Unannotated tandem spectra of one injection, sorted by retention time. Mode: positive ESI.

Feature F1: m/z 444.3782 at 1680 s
90.9675 (0.09); 109.1011 (0.31); 115.9051 (0.09); 128.9544 (0.11); 175.0027 (0.10); 188.8944 (0.09); 296.3330 (0.22); 300.3258 (1.00); 311.2937 (0.31); 341.0169 (0.18); 357.0121 (0.09); 364.0571 (0.10); 426.4295 (0.78)

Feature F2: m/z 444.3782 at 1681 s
205.1853 (0.05); 301.2337 (0.07); 304.3515 (0.05); 325.3003 (0.08); 341.2380 (0.12); 362.6588 (0.08); 384.4100 (0.21); 385.4558 (0.06); 388.4097 (0.10); 426.4372 (1.00); 427.3675 (0.41); 429.3036 (0.25); 436.1219 (0.07)

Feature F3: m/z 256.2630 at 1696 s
71.0768 (0.04); 88.1038 (0.11); 102.1001 (0.09); 116.1367 (0.13); 137.1038 (0.05); 178.1958 (0.05); 181.1078 (0.04); 195.1543 (0.05); 196.1793 (0.07); 197.0802 (0.06); 213.1753 (0.05); 214.1411 (0.08); 219.2442 (0.04); 220.1946 (0.22); 238.2443 (0.47); 239.1995 (1.00)

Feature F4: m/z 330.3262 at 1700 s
130.0102 (0.21); 263.3098 (0.23); 267.9499 (0.20); 312.3239 (0.25); 313.3014 (1.00)

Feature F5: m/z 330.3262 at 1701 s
270.2507 (0.07); 312.2941 (0.45); 313.2785 (1.00)

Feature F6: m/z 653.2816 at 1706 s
369.1521 (0.11); 541.1649 (0.10); 597.2394 (1.00)

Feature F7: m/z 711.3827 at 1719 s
128.9524 (0.08); 208.1161 (0.06); 213.1281 (0.07); 218.1288 (0.06); 273.7317 (0.06); 304.9126 (0.06); 317.8237 (0.06); 338.1870 (0.07); 369.1826 (1.00); 447.1699 (0.34); 520.2421 (0.10); 544.0003 (0.06); 697.7100 (0.07); 711.3805 (0.30)

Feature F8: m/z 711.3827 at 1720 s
369.2048 (0.17); 653.3246 (1.00); 655.4722 (0.10); 693.6133 (0.06)

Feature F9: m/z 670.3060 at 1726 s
355.2841 (0.11); 480.3933 (0.05); 585.2178 (0.06); 612.9567 (0.08); 614.3649 (0.41); 651.8536 (0.07); 653.2435 (1.00)

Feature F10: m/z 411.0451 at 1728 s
216.9843 (1.00); 392.3577 (0.06); 393.2616 (0.13)

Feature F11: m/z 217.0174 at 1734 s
111.0653 (0.09); 121.0814 (0.08); 128.9238 (0.07); 143.1516 (0.06); 155.0532 (0.45); 157.1295 (1.00); 157.9693 (0.10); 161.1562 (0.06); 172.9863 (0.30); 174.9564 (0.16); 175.9379 (0.41); 189.1753 (0.06); 198.9281 (0.61)

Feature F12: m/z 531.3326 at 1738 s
214.9963 (0.07); 216.9904 (0.07); 337.2475 (0.10); 396.8042 (0.08); 409.7375 (0.10); 443.3806 (0.11); 449.3492 (0.11); 455.4408 (0.09); 471.3218 (0.24); 472.2967 (0.12); 473.4709 (0.17); 475.2757 (0.09); 485.2902 (0.08); 495.3350 (0.16); 496.3961 (0.12); 511.0336 (0.07); 513.3929 (1.00); 514.4207 (0.16)

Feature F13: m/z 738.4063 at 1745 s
184.0734 (0.01); 191.1430 (0.02); 213.1250 (0.12); 530.2642 (0.01); 548.2726 (0.21); 738.4075 (1.00)

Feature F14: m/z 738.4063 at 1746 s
213.1493 (0.05); 548.3409 (1.00); 549.3558 (0.27); 720.5787 (0.04)

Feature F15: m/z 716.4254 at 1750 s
191.0376 (0.11); 207.0423 (0.49); 285.0885 (0.08); 410.1385 (1.00); 508.4396 (0.08); 548.0633 (0.34); 604.3439 (0.16); 658.5204 (0.04); 660.3276 (0.41); 698.4148 (0.07); 699.4582 (0.09)

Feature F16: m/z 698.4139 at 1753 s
191.0692 (0.06); 452.2439 (0.19); 508.2811 (0.41); 586.3197 (0.12); 600.6094 (0.05); 642.3600 (1.00); 643.0130 (0.05)

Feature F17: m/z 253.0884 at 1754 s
123.1159 (0.06); 125.0865 (0.05); 127.1320 (0.05); 138.1448 (0.07); 151.1599 (0.09); 169.0331 (0.06); 175.1253 (0.05); 193.0643 (0.48); 195.0390 (0.47); 196.1456 (0.21); 207.1949 (0.07); 210.9814 (0.44); 217.1983 (0.16); 235.1762 (1.00); 236.1729 (0.25)

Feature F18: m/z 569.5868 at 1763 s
284.2947 (0.54); 285.2980 (1.00); 286.3012 (0.52)

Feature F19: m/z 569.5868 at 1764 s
284.3069 (0.49); 285.2929 (1.00); 286.2886 (0.52)

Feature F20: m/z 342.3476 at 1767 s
282.3155 (0.81); 300.3262 (0.10); 324.3258 (1.00)

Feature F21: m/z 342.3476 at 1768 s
282.2403 (0.15); 324.3325 (1.00); 325.2217 (0.07)

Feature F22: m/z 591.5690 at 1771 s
306.3044 (0.59); 307.2680 (1.00); 308.2768 (0.60); 309.1613 (0.05); 459.1277 (0.04); 475.4664 (0.05); 507.2628 (0.08); 510.2548 (0.05); 531.4388 (0.18); 532.3671 (0.07); 533.6103 (0.14); 549.3661 (0.04); 555.4248 (0.10); 559.5494 (0.05); 561.4517 (0.05); 573.4876 (0.54); 574.5229 (0.37); 575.4655 (0.07)

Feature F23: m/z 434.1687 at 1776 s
98.9838 (0.12); 109.1011 (0.05); 128.9531 (0.06); 163.0607 (0.10); 237.0795 (1.00)

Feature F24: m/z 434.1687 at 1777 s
237.0909 (0.30); 385.1230 (1.00); 415.4006 (0.06); 416.4975 (0.23); 417.3009 (0.21)

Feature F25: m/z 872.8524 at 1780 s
530.5790 (0.10); 587.4905 (0.08); 589.3718 (0.12); 590.4062 (0.11); 601.4186 (0.10); 673.6349 (0.11); 687.6462 (1.00); 771.6319 (0.41); 772.4423 (0.13); 774.8143 (0.10); 785.5820 (0.11); 788.0775 (0.12); 813.6115 (0.22); 814.6502 (0.16); 815.3413 (0.09); 854.7186 (0.53); 855.5846 (0.48); 856.6678 (0.14)

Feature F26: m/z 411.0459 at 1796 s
216.9835 (1.00); 338.2920 (0.26); 339.4050 (0.07); 347.8905 (0.04); 350.3990 (0.07); 351.3276 (0.10); 355.4348 (0.05); 356.4132 (0.05); 369.2600 (0.06); 375.3043 (0.06); 392.3998 (0.22); 393.3341 (0.58); 394.2906 (0.06)

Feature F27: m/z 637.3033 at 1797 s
393.0864 (0.06); 525.1796 (0.22); 581.2425 (1.00); 637.3044 (0.28)

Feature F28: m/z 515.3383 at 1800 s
347.1405 (0.05); 403.2034 (0.16); 441.2553 (0.39); 459.2663 (1.00); 497.3196 (0.05)

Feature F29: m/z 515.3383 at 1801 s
441.3460 (0.20); 455.4388 (0.04); 457.3192 (0.07); 459.3014 (1.00); 497.4120 (0.21); 498.2478 (0.08)

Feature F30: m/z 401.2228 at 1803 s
345.1614 (1.00); 346.2128 (0.12); 383.3084 (0.19)

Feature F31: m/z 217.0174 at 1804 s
111.0951 (0.13); 147.1672 (0.05); 155.0951 (0.44); 157.0774 (1.00); 158.0173 (0.05); 173.0823 (0.31); 175.0113 (0.12); 175.9777 (0.30); 198.2007 (0.05); 199.0639 (0.45); 200.0391 (0.10)

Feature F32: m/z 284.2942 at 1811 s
200.1298 (0.04); 247.2682 (0.07); 248.2192 (0.23); 249.1985 (0.54); 266.2546 (0.47); 267.2354 (1.00); 284.2926 (0.88)

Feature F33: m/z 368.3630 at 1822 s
295.3537 (0.04); 308.1463 (0.06); 340.3769 (1.00); 350.3361 (0.35); 351.2751 (0.10)

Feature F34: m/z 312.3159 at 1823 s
227.2538 (0.05); 275.3364 (0.06); 276.3179 (0.34); 277.3127 (0.48); 294.3424 (0.62); 295.3296 (1.00)

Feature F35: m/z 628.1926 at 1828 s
223.0223 (0.47); 269.2499 (0.08); 342.3519 (0.10); 355.0435 (0.24); 371.1474 (1.00); 445.2350 (0.30); 452.9369 (0.07); 541.7364 (0.07); 542.8953 (0.09); 567.2921 (0.07); 568.4091 (0.15); 569.4242 (0.12); 586.0253 (0.07); 587.1194 (0.10); 593.3526 (0.18); 609.5632 (0.10); 610.4890 (0.16); 611.3448 (0.23)

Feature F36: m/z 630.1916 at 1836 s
223.0917 (0.27); 225.0307 (0.29); 306.3795 (0.22); 357.1370 (0.22); 371.1133 (0.48); 372.1925 (0.27); 373.1823 (0.63); 447.1229 (0.30); 544.9870 (0.23); 570.3813 (0.16); 571.6389 (0.15); 572.2704 (0.14); 586.7050 (0.26); 589.1000 (0.14); 594.7145 (0.19); 595.4048 (0.42); 612.3110 (1.00); 613.4898 (0.25)

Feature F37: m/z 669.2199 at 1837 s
184.1896 (0.18); 295.2170 (0.28); 475.0453 (0.28); 483.3409 (0.18); 515.6909 (0.16); 548.5719 (0.23); 557.6086 (0.17); 581.7483 (0.17); 587.1772 (0.21); 608.5026 (0.16); 609.2784 (0.35); 611.4805 (0.27); 613.3300 (0.16); 623.6987 (0.17); 625.6486 (0.28); 638.9583 (0.17); 651.2958 (1.00); 652.3587 (0.55)

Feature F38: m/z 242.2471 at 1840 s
101.9668 (0.10); 123.0487 (0.15); 125.1088 (0.10); 126.1243 (0.12); 164.2008 (0.08); 166.1521 (0.06); 172.1496 (0.10); 179.1518 (0.10); 182.0380 (0.40); 184.2133 (0.07); 185.1375 (0.07); 197.0564 (0.11); 200.0634 (0.14); 207.0351 (0.15); 214.1508 (0.06); 224.2173 (0.79); 225.0951 (1.00); 226.1276 (0.06)

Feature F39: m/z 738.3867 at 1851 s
184.0733 (0.03); 229.0972 (0.04); 505.2202 (0.01); 546.2540 (0.03); 548.2510 (0.11); 694.3470 (0.02); 695.3488 (0.36); 738.3878 (1.00)

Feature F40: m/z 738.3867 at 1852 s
532.5610 (0.04); 548.3152 (0.81); 549.4014 (0.07); 639.5945 (0.06); 640.5776 (0.06); 653.1511 (0.07); 662.3922 (0.06); 678.3293 (0.09); 680.7256 (0.05); 694.4453 (0.09); 695.4387 (1.00); 696.3881 (0.07); 703.7481 (0.04); 708.1506 (0.06); 720.6077 (0.16)

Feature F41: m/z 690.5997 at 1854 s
184.0917 (0.09); 279.0023 (0.08); 421.3522 (0.10); 548.4180 (0.09); 572.9771 (0.11); 577.5959 (0.09); 605.3923 (0.18); 606.2496 (0.09); 629.0624 (0.08); 629.7913 (0.10); 631.5788 (0.14); 632.6042 (0.14); 647.2643 (0.15); 657.9879 (0.07); 661.3990 (0.09); 672.6415 (0.48); 673.4660 (0.24); 690.5999 (1.00)

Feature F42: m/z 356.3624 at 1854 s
103.0750 (0.06); 229.7380 (0.04); 253.8730 (0.04); 266.9988 (0.26); 267.9989 (0.51); 268.9968 (0.24); 285.0103 (0.48); 286.0099 (1.00); 287.0070 (0.50); 295.2987 (0.16); 310.3494 (0.05); 338.3418 (0.43)

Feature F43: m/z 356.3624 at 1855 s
267.1008 (0.28); 268.0299 (0.44); 269.0317 (0.37); 270.0605 (0.09); 284.9882 (0.06); 286.1009 (0.18); 287.1437 (0.07); 295.3135 (0.12); 296.3646 (0.20); 298.3211 (0.06); 310.2750 (0.14); 311.3488 (0.07); 320.3192 (0.04); 328.3238 (0.09); 338.3624 (1.00); 339.3320 (0.27); 341.0405 (0.05); 347.3481 (0.05)

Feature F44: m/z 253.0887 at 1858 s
59.0709 (0.22); 123.0823 (0.08); 137.1024 (0.08); 138.1698 (0.10); 139.0693 (0.07); 165.1610 (0.06); 175.1197 (0.09); 178.1872 (0.07); 179.1939 (0.06); 193.0583 (0.28); 195.0138 (0.58); 196.1143 (0.12); 207.1149 (0.07); 211.0651 (0.56); 217.1689 (0.21); 225.1980 (0.07); 235.1472 (1.00); 236.1797 (0.21)

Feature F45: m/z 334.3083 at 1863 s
151.0809 (0.08); 152.1152 (0.09); 169.1716 (0.08); 189.1158 (0.09); 190.1441 (0.11); 194.0877 (0.17); 209.1376 (0.10); 226.1773 (0.09); 231.2085 (0.10); 232.1735 (0.12); 238.2975 (0.09); 260.2505 (0.16); 274.0884 (0.11); 275.1514 (0.10); 292.2247 (0.22); 299.1870 (0.61); 316.2509 (0.86); 317.3485 (1.00)

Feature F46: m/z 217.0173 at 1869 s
114.0498 (0.09); 115.0503 (0.08); 129.0393 (0.05); 155.0147 (0.56); 157.0730 (1.00); 158.0935 (0.06); 171.1456 (0.04); 173.0786 (0.42); 173.9541 (0.06); 175.9788 (0.36); 199.1852 (0.44)

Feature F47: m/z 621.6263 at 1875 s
310.2579 (0.63); 311.2958 (0.04); 312.2962 (1.00); 537.1248 (0.13); 559.4775 (0.06); 561.5040 (0.10); 562.4409 (0.06); 563.2045 (0.07); 564.2497 (0.04); 565.2736 (0.04); 575.3798 (0.04); 585.5654 (0.07); 586.4306 (0.08); 591.0128 (0.07); 603.5800 (0.34); 604.3902 (0.21); 605.3484 (0.16)

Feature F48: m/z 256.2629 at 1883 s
87.9737 (0.18); 102.0971 (0.10); 112.0749 (0.07); 114.1071 (0.07); 120.9513 (0.04); 139.0682 (0.07); 144.1537 (0.05); 158.0765 (0.10); 195.2432 (0.08); 200.1746 (0.06); 203.2459 (0.06); 210.1889 (0.06); 214.1674 (0.08); 215.1429 (0.06); 221.2391 (0.41); 238.2272 (0.71); 239.2478 (1.00)

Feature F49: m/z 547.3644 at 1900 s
240.9309 (0.08); 373.2788 (0.07); 415.3809 (0.11); 417.4662 (0.11); 451.2756 (0.08); 459.4659 (0.16); 461.9439 (0.16); 473.3787 (0.16); 485.4768 (0.11); 487.3746 (0.37); 488.8087 (0.15); 489.5153 (0.33); 503.5560 (0.10); 511.5176 (0.11); 528.7407 (0.15); 529.5058 (1.00); 530.4531 (0.64); 538.8839 (0.23)

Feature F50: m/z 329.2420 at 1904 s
136.9868 (0.12); 174.9902 (0.12); 181.1088 (0.11); 183.0759 (0.16); 195.0628 (0.11); 197.1139 (0.14); 209.0009 (0.09); 250.9604 (0.41); 252.9654 (0.69); 255.1211 (0.40); 268.3201 (0.09); 269.2225 (0.15); 281.2255 (0.11); 298.3281 (0.58); 299.3393 (0.23); 301.1942 (0.10); 311.2511 (1.00); 312.2769 (0.13)

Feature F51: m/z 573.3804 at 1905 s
267.1236 (0.12); 289.0382 (0.10); 311.2853 (0.08); 313.2873 (0.08); 379.3296 (0.15); 433.5120 (0.15); 441.4792 (0.11); 485.5226 (0.11); 487.9615 (0.09); 513.3804 (0.29); 514.6155 (0.10); 515.5193 (0.36); 527.5878 (0.08); 529.6609 (0.09); 538.4974 (0.18); 554.6489 (0.13); 555.5355 (1.00); 556.4834 (0.42)

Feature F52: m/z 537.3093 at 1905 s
104.1069 (0.09); 181.0262 (0.02); 184.0735 (0.03); 240.0998 (0.04); 478.8651 (0.01); 537.3107 (1.00)

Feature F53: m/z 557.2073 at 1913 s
183.0968 (0.13); 339.9910 (0.21); 357.3365 (0.16); 497.3665 (0.04); 499.4910 (0.08); 538.6400 (0.15); 539.6388 (0.39); 540.2769 (1.00)

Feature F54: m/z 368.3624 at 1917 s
308.1781 (0.08); 309.2922 (0.23); 310.3682 (0.14); 319.3328 (0.05); 323.3994 (0.05); 332.3792 (0.05); 337.3904 (0.39); 340.4048 (0.10); 350.3632 (1.00); 351.3136 (0.13)

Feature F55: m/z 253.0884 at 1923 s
59.0635 (0.43); 123.1239 (0.11); 137.0839 (0.04); 138.1012 (0.04); 165.1200 (0.05); 169.0262 (0.07); 177.1443 (0.08); 178.2126 (0.07); 192.9451 (0.39); 194.9802 (0.77); 196.0984 (0.23); 207.1782 (0.06); 210.9466 (0.62); 217.1582 (0.16); 234.1543 (0.06); 235.1475 (1.00); 236.1584 (0.23)

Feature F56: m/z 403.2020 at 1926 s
283.2958 (0.09); 291.0816 (0.05); 329.2124 (0.08); 343.2252 (0.04); 347.1129 (1.00); 384.3523 (0.05); 385.2906 (0.21); 386.2486 (0.06)

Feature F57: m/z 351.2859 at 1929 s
97.1220 (0.04); 109.0985 (0.05); 123.0546 (0.04); 139.0832 (0.03); 165.1267 (0.03); 239.1911 (0.03); 289.2527 (0.06); 291.1579 (0.05); 292.2338 (0.05); 293.2050 (0.06); 305.3778 (0.04); 315.3826 (0.04); 316.2604 (0.04); 321.3488 (0.04); 333.2747 (0.78); 334.3051 (0.16); 349.1596 (0.04); 351.2899 (1.00)

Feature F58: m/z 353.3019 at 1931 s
109.0609 (0.08); 123.0521 (0.09); 137.0784 (0.06); 149.0837 (0.07); 151.1279 (0.13); 165.1259 (0.05); 191.1987 (0.11); 193.2030 (0.06); 265.2747 (0.18); 279.2491 (0.06); 281.2713 (0.06); 291.2247 (0.24); 293.1307 (0.15); 294.6815 (0.06); 309.3066 (0.11); 317.3828 (0.21); 335.3053 (1.00); 336.3831 (0.30)

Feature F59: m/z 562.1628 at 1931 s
104.1068 (0.61); 105.1103 (0.05); 181.0280 (0.07); 184.0742 (0.12); 194.1129 (0.07); 240.0997 (0.10); 296.9497 (0.13); 306.9414 (0.04); 334.2340 (0.08); 361.2827 (0.09); 379.1138 (0.04); 396.1239 (0.04); 461.2650 (0.09); 501.3295 (0.16); 502.3345 (1.00); 503.3378 (0.16); 505.2188 (0.05); 562.1676 (0.20)

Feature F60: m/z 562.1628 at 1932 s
334.2589 (0.09); 361.3017 (0.21); 362.3921 (0.06); 421.4424 (0.07); 475.4950 (0.07); 486.4846 (0.06); 501.4884 (0.27); 502.4298 (1.00); 503.4596 (0.36); 504.4103 (0.17); 505.3422 (0.07); 506.4196 (0.08); 517.4611 (0.07); 518.4725 (0.07); 526.3497 (0.12); 543.5526 (0.67); 544.5211 (0.72); 545.4320 (0.26)

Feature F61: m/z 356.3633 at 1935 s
255.1337 (0.04); 268.2791 (0.05); 282.2624 (0.13); 283.2081 (0.07); 295.2878 (0.05); 296.2635 (0.18); 297.3434 (0.05); 299.1934 (0.07); 310.3408 (0.04); 321.2845 (0.05); 338.3694 (1.00); 339.3610 (0.28); 340.2767 (0.05)

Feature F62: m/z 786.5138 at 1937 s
183.9308 (1.00); 431.4934 (0.08); 433.4304 (0.55); 502.3513 (0.08); 601.5409 (0.26); 644.5873 (0.06); 645.5170 (0.15); 686.4831 (0.06); 710.6660 (0.05); 725.6445 (0.07); 726.4698 (0.27); 727.4918 (0.31); 728.6936 (0.11); 743.5971 (0.07); 750.5134 (0.05); 767.7252 (0.17); 768.6067 (0.45); 769.5943 (0.16)

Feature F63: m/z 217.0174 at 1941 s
114.0477 (0.06); 115.1035 (0.05); 135.1584 (0.04); 155.0736 (0.59); 157.1070 (1.00); 157.9696 (0.09); 173.1118 (0.70); 175.1365 (0.23); 175.9576 (0.43); 189.2284 (0.04); 198.2021 (0.13); 199.1466 (0.48)

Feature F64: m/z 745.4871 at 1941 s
117.0697 (0.06); 124.9993 (0.05); 163.1115 (0.04); 184.0733 (1.00); 185.0768 (0.10); 193.1017 (0.10); 203.1419 (0.04); 219.1743 (0.63); 463.2209 (0.08); 745.4874 (0.07)

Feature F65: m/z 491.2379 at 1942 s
124.9997 (0.06); 184.0732 (0.05); 184.8890 (0.15); 184.9856 (0.07); 210.1853 (0.17); 223.9782 (0.21); 224.9789 (1.00); 227.2120 (0.07); 487.2078 (0.10); 488.2219 (0.07); 489.2243 (0.36); 491.2393 (0.60)

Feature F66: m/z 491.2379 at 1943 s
164.9267 (0.06); 184.9114 (0.25); 206.9926 (0.22); 210.1790 (0.38); 227.2432 (0.12); 329.3198 (0.08); 375.4115 (0.06); 389.3829 (0.08); 429.4632 (0.10); 431.4050 (0.42); 433.4110 (0.19); 455.4558 (0.13); 472.5349 (0.21); 473.4653 (1.00); 474.4969 (0.39); 483.1901 (0.06); 487.3806 (0.06); 489.3432 (0.37)

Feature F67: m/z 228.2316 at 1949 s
88.0982 (0.22); 97.0755 (0.12); 102.0513 (0.23); 128.0001 (0.42); 129.0577 (0.14); 141.9967 (0.14); 150.1519 (0.09); 167.1047 (0.08); 168.0738 (0.34); 170.1553 (0.20); 182.0920 (0.22); 184.0204 (0.20); 186.1999 (0.11); 193.1057 (0.41); 200.1537 (0.11); 210.1503 (1.00); 211.1396 (1.00); 211.7534 (0.11)

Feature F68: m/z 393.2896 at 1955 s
71.0384 (0.15); 113.0404 (0.29); 114.1149 (0.24); 148.9512 (0.80); 149.9569 (0.79); 150.9815 (0.44); 166.9576 (0.13); 167.9726 (0.20); 169.0045 (0.13); 262.2516 (0.09); 263.1857 (0.09); 279.1335 (0.17); 280.1651 (0.66); 281.1610 (1.00); 333.3197 (0.07); 335.3499 (0.16); 375.4254 (0.48); 376.4325 (0.15)

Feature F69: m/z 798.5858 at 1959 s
184.0253 (0.11); 207.9415 (0.12); 407.3262 (0.15); 414.1548 (0.10); 591.5778 (0.18); 599.5566 (0.27); 613.6298 (0.13); 657.5602 (0.19); 697.6498 (0.13); 713.0703 (0.20); 714.3922 (0.34); 738.6973 (0.24); 739.6866 (0.35); 740.5196 (0.32); 741.6912 (0.13); 762.6174 (0.29); 780.6219 (1.00); 781.5789 (0.45)

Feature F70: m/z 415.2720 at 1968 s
171.0054 (0.13); 172.0087 (0.06); 189.0161 (0.22); 190.0192 (0.11); 301.1412 (0.47); 302.1447 (1.00); 303.1472 (0.17); 415.2724 (0.72)

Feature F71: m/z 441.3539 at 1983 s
315.2520 (0.05); 381.3368 (0.08); 383.1746 (0.05); 385.3249 (0.21); 395.4024 (0.07); 399.2719 (0.05); 423.4422 (1.00); 424.3736 (0.11)

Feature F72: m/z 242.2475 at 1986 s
55.0253 (0.06); 88.1029 (0.11); 97.0936 (0.13); 98.0596 (0.06); 125.0901 (0.08); 156.0959 (0.10); 179.2204 (0.11); 182.0364 (0.31); 183.0340 (0.19); 184.9774 (0.08); 189.1941 (0.07); 196.1985 (0.15); 200.1531 (0.07); 206.1600 (0.10); 207.2600 (0.09); 214.2277 (0.12); 224.1040 (0.52); 225.2168 (1.00)

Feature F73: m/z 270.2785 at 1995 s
88.0327 (0.09); 153.1611 (0.06); 163.1830 (0.06); 171.1344 (0.08); 184.8920 (0.11); 196.1612 (0.07); 197.1657 (0.06); 200.1989 (0.06); 201.1824 (0.07); 207.0322 (0.11); 209.9447 (0.34); 213.0722 (0.11); 228.1500 (0.22); 234.0891 (0.12); 235.1590 (0.11); 242.1292 (0.06); 252.1454 (1.00); 253.1066 (0.86)

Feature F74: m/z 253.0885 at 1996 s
150.9604 (0.10); 165.1779 (0.06); 169.0408 (0.08); 174.9785 (0.07); 177.0343 (0.09); 179.1113 (0.06); 189.1510 (0.06); 193.0517 (0.44); 193.9953 (0.06); 195.0250 (0.47); 196.2065 (0.11); 197.1530 (0.08); 207.2606 (0.06); 211.0203 (0.71); 217.1843 (0.16); 225.2307 (0.06); 235.2162 (1.00); 236.2948 (0.19)

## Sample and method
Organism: Homo sapiens
Acquired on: LTQ Orbitrap Velos
This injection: material: Calu-3 2B4 cells; treatment: mock infection; method: lipidomics, positive mode; time: 7 hours
Project: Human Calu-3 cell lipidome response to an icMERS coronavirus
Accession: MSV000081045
